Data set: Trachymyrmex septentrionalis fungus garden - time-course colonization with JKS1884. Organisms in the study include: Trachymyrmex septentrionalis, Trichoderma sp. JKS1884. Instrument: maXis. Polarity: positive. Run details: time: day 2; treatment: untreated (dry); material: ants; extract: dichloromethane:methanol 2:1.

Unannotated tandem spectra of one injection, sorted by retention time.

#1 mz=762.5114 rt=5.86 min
s (over 40%): [762.509]
w (up to 10%): [102.086, 104.115, 121.101, 123.119, 147.988, 173.974, 184.072, 207.024, 262.127, 308.034, 325.170, 337.205, 349.172, 361.866, 447.294, 457.165, 476.047, 504.341, 605.231, 617.405, 639.178, 679.951, 705.988, 721.228, 739.956, 741.872, 760.527]

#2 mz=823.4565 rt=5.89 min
s (over 40%): [257.111, 271.128, 370.198, 455.250]
m (10 to 40%): [142.091, 256.134, 272.131, 284.158, 342.205, 369.213, 371.200, 384.210, 456.248]
w (up to 10%): [102.059, 104.111, 107.088, 153.095, 184.076, 205.057, 268.172, 269.082, 270.147, 285.172, 339.297, 340.292, 356.181, 358.180, 459.249, 469.264, 496.357, 497.183, 502.331, 542.315, 565.502, 568.272, 637.307]

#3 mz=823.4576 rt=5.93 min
s (over 40%): [257.114, 370.199, 455.248]
m (10 to 40%): [258.117, 284.160, 342.202, 369.213, 371.201, 456.253]
w (up to 10%): [102.059, 128.073, 270.148, 454.262]

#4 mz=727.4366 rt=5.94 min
s (over 40%): [257.114, 370.197, 455.251, 631.416]
m (10 to 40%): [201.160, 215.175, 258.116, 270.143, 284.157, 342.201, 369.212, 371.209, 383.227, 409.278, 456.251, 468.282, 632.418]
w (up to 10%): [102.058, 128.073, 199.144, 202.164, 211.148, 271.150, 324.229, 328.185, 343.206, 356.183, 372.200, 384.181, 384.225, 410.280, 441.237, 457.258, 633.417, 645.425, 693.428]

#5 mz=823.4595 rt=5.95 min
s (over 40%): [257.114, 370.196, 455.251]
m (10 to 40%): [128.075, 256.134, 258.119, 284.159, 342.199, 369.214, 371.201, 456.248]
w (up to 10%): [102.060, 197.130, 258.092, 266.152, 270.150, 271.140, 328.190, 341.217, 454.265, 457.268]

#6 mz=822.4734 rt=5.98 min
s (over 40%): [256.129, 369.211, 454.263]
m (10 to 40%): [242.152, 257.111, 284.158, 370.209, 455.247]
w (up to 10%): [114.101, 133.105, 218.069, 229.071, 232.039, 240.846, 260.100, 266.152, 285.169, 326.041, 333.237, 341.214, 357.153, 365.268, 383.254, 408.151, 437.225, 441.228, 550.243, 579.172, 627.432, 720.138]

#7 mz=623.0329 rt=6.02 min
s (over 40%): [540.005, 623.032]
m (10 to 40%): [331.955, 393.969, 413.975, 415.971, 455.985, 475.994, 477.989, 541.007, 558.016]
w (up to 10%): [211.146, 289.943, 324.227, 351.960, 457.983]

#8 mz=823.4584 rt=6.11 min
s (over 40%): [257.113, 370.199, 455.253]
m (10 to 40%): [258.116, 284.159, 342.195, 369.213, 371.199]
w (up to 10%): [102.059, 114.101, 128.072, 184.070, 185.096, 259.114, 271.132, 339.283, 456.258, 485.254, 544.330]

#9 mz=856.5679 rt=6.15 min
s (over 40%): [485.262, 544.336]
m (10 to 40%): [104.112, 486.268, 545.339]
w (up to 10%): [146.985, 546.342]

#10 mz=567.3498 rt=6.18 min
s (over 40%): [270.146]
m (10 to 40%): [101.076, 114.095, 142.088, 214.156, 242.153, 271.146, 383.229]
w (up to 10%): [129.068, 197.135, 225.135, 228.138, 272.146, 482.285, 484.295]

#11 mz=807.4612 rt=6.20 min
s (over 40%): [257.114, 370.196, 455.250]
m (10 to 40%): [258.117, 268.167, 271.131, 342.204, 353.221, 369.214, 371.203, 456.255]
w (up to 10%): [102.062, 128.076, 169.099, 184.075, 207.096, 243.136, 256.128, 258.090, 269.177, 270.147, 354.225, 372.200, 454.265, 457.245]

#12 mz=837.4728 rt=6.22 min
s (over 40%): [271.129, 384.211]
m (10 to 40%): [272.132, 284.160, 369.211, 385.215, 469.265, 470.267]
w (up to 10%): [102.060, 142.089, 356.221]

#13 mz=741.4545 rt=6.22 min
s (over 40%): [215.176, 271.129, 384.212, 469.265, 645.431]
m (10 to 40%): [216.178, 272.131, 356.217, 369.212, 385.213, 470.267, 646.433]
w (up to 10%): [102.059, 142.089, 284.161, 328.185, 357.219, 370.200, 409.279, 471.266]

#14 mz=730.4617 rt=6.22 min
s (over 40%): [271.128, 369.212, 384.211, 409.279, 469.265]
m (10 to 40%): [142.088, 211.146, 215.177, 272.133, 284.160, 324.227, 325.229, 356.217, 370.214, 385.213, 410.281, 470.266, 692.433]
w (up to 10%): [183.149, 257.114, 266.148, 381.284, 383.227, 455.246, 579.348, 623.450, 693.432]

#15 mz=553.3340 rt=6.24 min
s (over 40%): [256.129]
m (10 to 40%): [101.076, 128.075, 257.130, 369.213]
w (up to 10%): [197.131, 214.152, 228.134, 341.215, 370.214, 468.279]

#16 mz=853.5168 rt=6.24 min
s (over 40%): [355.197, 381.248, 440.250, 612.407, 653.362]
m (10 to 40%): [256.131, 296.197, 356.200, 441.254, 442.262, 509.307, 568.310, 613.411, 654.363, 655.368, 666.417, 724.402, 809.453, 810.461]
w (up to 10%): [211.143, 215.139, 232.167, 297.196, 382.252, 383.229, 510.305, 581.367, 594.393, 595.394, 614.413, 667.424, 725.402, 737.461, 794.474, 822.515]

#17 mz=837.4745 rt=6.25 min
s (over 40%): [271.128, 384.215, 469.265]
m (10 to 40%): [284.154, 356.220, 369.213, 385.217]
w (up to 10%): [142.090, 146.980, 235.091, 243.134, 257.112, 270.143, 272.131, 370.193, 386.215, 455.249, 470.274, 612.412]

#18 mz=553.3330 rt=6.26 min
s (over 40%): [256.131]
m (10 to 40%): [101.076, 128.074, 369.214]
w (up to 10%): [111.084, 129.071, 169.132, 180.064, 184.077, 257.127, 339.287, 370.210]

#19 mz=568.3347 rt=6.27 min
s (over 40%): [142.088, 271.131]
m (10 to 40%): [114.095, 272.138, 384.216]
w (up to 10%): [102.062, 103.059, 105.076, 123.125, 143.090, 146.989, 160.970, 183.148, 184.071, 185.097, 197.131, 198.874, 215.140, 228.006, 228.136, 243.127, 263.229, 271.097, 317.201, 357.197, 370.243, 385.219, 386.238, 414.956, 464.225, 483.284, 491.118, 524.748]

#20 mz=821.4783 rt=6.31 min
s (over 40%): [271.130, 384.212, 469.264]
m (10 to 40%): [142.091, 268.166, 272.134, 353.218, 356.219, 385.219]
w (up to 10%): [169.100, 243.137, 357.220, 370.199, 386.215, 470.269]

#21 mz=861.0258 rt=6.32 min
s (over 40%): [355.197, 440.251, 612.409, 667.379]
m (10 to 40%): [256.130, 296.195, 381.250, 441.252, 442.267, 509.311, 568.308, 613.410, 666.419, 668.382, 669.387, 738.416, 823.472]
w (up to 10%): [211.146, 232.168, 313.188, 356.200, 357.214, 371.228, 382.253, 384.227, 443.265, 510.309, 569.313, 581.366, 594.400, 614.412, 737.452, 739.418, 794.489, 822.507, 824.479]

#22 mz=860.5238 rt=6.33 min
s (over 40%): [355.197, 381.248, 440.249, 612.408, 667.378]
m (10 to 40%): [256.129, 296.197, 441.254, 442.263, 509.308, 568.311, 613.410, 668.382, 669.388, 738.416, 823.467]
w (up to 10%): [185.094, 215.139, 313.190, 356.201, 357.212, 382.251, 443.269, 510.310, 569.309, 581.363, 594.393, 614.414, 626.422, 627.430, 653.360, 666.418, 737.457, 739.416, 822.512, 824.469]

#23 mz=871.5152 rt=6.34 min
s (over 40%): [355.196, 440.250, 634.390, 648.406, 667.378]
m (10 to 40%): [256.127, 296.195, 381.251, 441.250, 531.288, 532.302, 568.307, 612.406, 635.398, 649.402, 653.358, 725.430, 738.403, 809.448, 823.462, 869.583]
w (up to 10%): [214.157, 297.198, 300.159, 313.192, 356.201, 498.286, 509.313, 608.385, 626.425, 627.415, 636.389, 668.389, 726.429, 810.467, 824.480]

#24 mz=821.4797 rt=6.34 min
s (over 40%): [271.130, 384.215]
m (10 to 40%): [257.112, 268.164, 270.144, 272.131, 356.219, 383.226, 385.219, 469.268]
w (up to 10%): [102.060, 133.087, 142.087, 258.120, 273.141, 282.175, 310.172, 327.198, 328.182, 353.217, 370.194, 468.286, 470.265, 617.368, 635.366, 810.611]

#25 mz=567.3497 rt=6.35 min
s (over 40%): [270.145]
m (10 to 40%): [101.077, 114.097, 142.089, 214.157, 242.150, 271.148, 383.230]
w (up to 10%): [341.216, 384.231, 482.297]

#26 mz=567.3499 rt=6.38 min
s (over 40%): [270.144]
m (10 to 40%): [101.077, 114.099, 142.088, 242.153, 383.229]
w (up to 10%): [143.095, 159.111, 196.142, 197.128, 211.104, 214.158, 243.155, 256.128, 271.147, 272.146, 341.213, 384.233, 426.275]

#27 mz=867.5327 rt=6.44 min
s (over 40%): [355.197, 381.249, 440.250, 626.423, 667.377]
m (10 to 40%): [256.130, 296.197, 356.202, 441.253, 442.264, 454.266, 509.307, 568.308, 612.408, 627.426, 666.418, 668.381, 669.387, 681.393, 738.418, 739.417, 823.467, 824.475]
w (up to 10%): [211.147, 246.181, 357.210, 382.252, 384.222, 455.268, 510.310, 569.312, 581.368, 613.408, 628.430, 737.462, 822.514]

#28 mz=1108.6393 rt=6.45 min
s (over 40%): [355.195, 440.250, 667.377, 738.417, 823.469]
m (10 to 40%): [256.132, 313.186, 441.248, 454.265, 568.305, 668.383, 739.425, 824.466]
w (up to 10%): [257.133, 356.200, 369.211, 384.220, 385.223, 442.257, 569.318, 669.382, 825.475, 910.506, 911.504, 1005.565, 1108.647]

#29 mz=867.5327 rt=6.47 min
s (over 40%): [355.197, 381.249, 440.250, 454.265, 626.423, 667.378]
m (10 to 40%): [256.131, 296.198, 356.198, 382.251, 441.252, 442.265, 443.268, 455.267, 509.309, 568.308, 612.412, 627.427, 666.420, 668.380, 669.393, 681.397, 738.417, 823.471, 824.481]
w (up to 10%): [211.145, 228.172, 257.131, 357.206, 569.313, 581.366, 613.410, 682.398, 739.423, 822.507, 837.489]

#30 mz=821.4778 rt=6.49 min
s (over 40%): [271.129, 384.211]
m (10 to 40%): [142.089, 268.165, 353.217, 356.219, 385.214, 469.265]
w (up to 10%): [169.098, 257.115, 272.131, 370.196, 455.251, 461.258, 470.269, 504.301]

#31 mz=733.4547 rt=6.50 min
s (over 40%): [271.127, 384.210, 469.263, 645.429]
m (10 to 40%): [184.073, 207.100, 215.176, 257.113, 272.133, 341.204, 370.192, 385.212, 455.242, 470.270, 646.435]
w (up to 10%): [142.088, 179.047, 194.177, 216.176, 247.086, 268.164, 328.181, 338.246, 342.208, 353.213, 356.218, 359.216, 367.232, 368.187, 383.230, 419.183, 437.311, 551.320, 589.503, 592.583, 647.428]

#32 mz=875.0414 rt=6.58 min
s (over 40%): [355.197, 454.265, 626.421]
m (10 to 40%): [256.131, 296.195, 356.201, 381.251, 442.265, 455.266, 509.306, 582.331, 627.424, 681.394, 682.393, 752.432, 837.483]
w (up to 10%): [228.134, 246.180, 327.205, 357.205, 369.213, 371.232, 456.268, 510.311, 541.332, 581.364, 583.333, 628.432, 648.411, 666.426, 669.388, 683.393, 737.455, 753.435, 822.512, 838.482]

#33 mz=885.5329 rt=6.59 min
s (over 40%): [355.195, 454.264, 455.267, 648.405, 681.396]
m (10 to 40%): [228.133, 229.155, 256.127, 283.020, 296.196, 356.198, 381.250, 510.317, 626.414, 627.429, 649.407, 650.411, 682.390, 838.470]
w (up to 10%): [211.149, 243.171, 246.179, 257.138, 399.241, 454.156, 454.203, 484.268, 513.308, 531.290, 546.344, 582.321, 612.416, 622.373, 667.373, 837.479, 882.525]

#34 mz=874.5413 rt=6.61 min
s (over 40%): [355.197, 454.268, 626.433]
m (10 to 40%): [256.128, 296.198, 356.202, 369.208, 381.244, 442.265, 455.265, 468.276, 582.311, 627.410, 667.406, 681.393, 682.396, 737.448, 837.484, 838.500]
w (up to 10%): [228.134, 228.163, 229.162, 317.066, 355.148, 384.255, 456.254, 469.273, 482.301, 494.338, 509.308, 537.334, 634.367, 650.426, 670.400, 696.431, 753.439]

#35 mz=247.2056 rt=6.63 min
s (over 40%): [107.054, 135.084]
m (10 to 40%): [108.055, 124.091, 136.086, 163.114]
w (up to 10%): [125.090, 148.086, 164.118]

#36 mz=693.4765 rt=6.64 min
s (over 40%): [693.473]
m (10 to 40%): [184.073]
w (up to 10%): [143.072, 149.101, 175.098, 179.110, 185.097, 192.844, 200.957, 233.010, 234.038, 251.103, 263.205, 279.123, 301.144, 329.231, 393.220, 447.288, 451.257, 453.359, 512.298, 598.313, 602.032, 649.416]

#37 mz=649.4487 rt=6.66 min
s (over 40%): [649.451]
m (10 to 40%): [244.153, 508.394]
w (up to 10%): [109.104, 141.001, 206.943, 226.143, 245.164, 253.167, 319.197, 419.183, 477.233, 513.314, 524.265, 534.376, 595.079]

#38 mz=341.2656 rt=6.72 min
s (over 40%): [341.264]
w (up to 10%): [103.057, 135.083, 135.109, 202.114, 225.031, 258.182, 284.089, 297.328, 304.045, 321.330]

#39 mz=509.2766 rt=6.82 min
s (over 40%): [509.281]
m (10 to 40%): [453.221]
w (up to 10%): [104.113, 113.109, 125.002, 144.928, 159.124, 169.109, 184.071, 186.134, 197.041, 231.090, 255.062, 256.263, 256.296, 291.259, 337.193, 361.150, 366.336, 367.252, 369.356, 379.174, 391.259, 397.153, 450.775]

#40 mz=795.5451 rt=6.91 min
s (over 40%): [795.552]
w (up to 10%): [119.094, 141.074, 179.077, 184.079, 195.134, 206.028, 217.080, 243.042, 248.085, 253.290, 256.810, 261.159, 274.175, 276.222, 325.146, 343.221, 353.242, 368.055, 543.297, 693.977, 718.001]
